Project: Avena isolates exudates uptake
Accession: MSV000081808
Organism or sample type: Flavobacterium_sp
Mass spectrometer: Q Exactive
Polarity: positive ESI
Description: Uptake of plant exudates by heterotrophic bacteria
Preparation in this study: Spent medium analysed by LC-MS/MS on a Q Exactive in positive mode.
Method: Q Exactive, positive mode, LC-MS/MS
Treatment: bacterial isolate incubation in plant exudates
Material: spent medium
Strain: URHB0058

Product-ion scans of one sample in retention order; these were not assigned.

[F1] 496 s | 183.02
strong (>30%): 63.027 121.006
medium (5-30%): 85.029

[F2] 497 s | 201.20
strong (>30%): 201.196
medium (5-30%): 101.108 102.092 177.981 183.059
weak (<5%): 99.015

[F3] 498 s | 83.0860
strong (>30%): 55.055
medium (5-30%): 83.086
weak (<5%): 53.003 56.059

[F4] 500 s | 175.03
strong (>30%): 129.022 129.105 157.017 175.027
medium (5-30%): 98.985 128.102
weak (<5%): 50.930 63.984

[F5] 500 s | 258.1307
strong (>30%): 155.068 171.063 258.132
weak (<5%): 58.066 99.045 185.130 209.177

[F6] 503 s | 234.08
strong (>30%): 112.074 144.993 234.078
medium (5-30%): 89.065 165.898 202.876
weak (<5%): 60.051 202.942

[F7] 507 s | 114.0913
strong (>30%): 114.092
medium (5-30%): 69.071 70.066 79.055
weak (<5%): 69.034 70.030 72.082 95.061 96.045 96.082 97.065 97.077 98.061 107.957

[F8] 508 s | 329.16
strong (>30%): 98.985 329.158
medium (5-30%): 174.993 214.764 216.187 273.707

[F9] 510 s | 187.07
strong (>30%): 88.022 146.060 187.072
medium (5-30%): 83.086 104.993 169.098
weak (<5%): 62.983 63.009 109.076 118.066 123.994 131.032 144.081 169.061

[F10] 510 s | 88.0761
strong (>30%): 70.066 88.076
medium (5-30%): 72.045 72.082

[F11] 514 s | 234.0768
strong (>30%): 144.993 234.077
medium (5-30%): 112.074
weak (<5%): 64.066 118.135 147.970 171.137

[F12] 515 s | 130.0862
strong (>30%): 70.066 84.082 130.087
medium (5-30%): 112.088
weak (<5%): 57.071 71.050 72.082 84.045 85.085 88.076
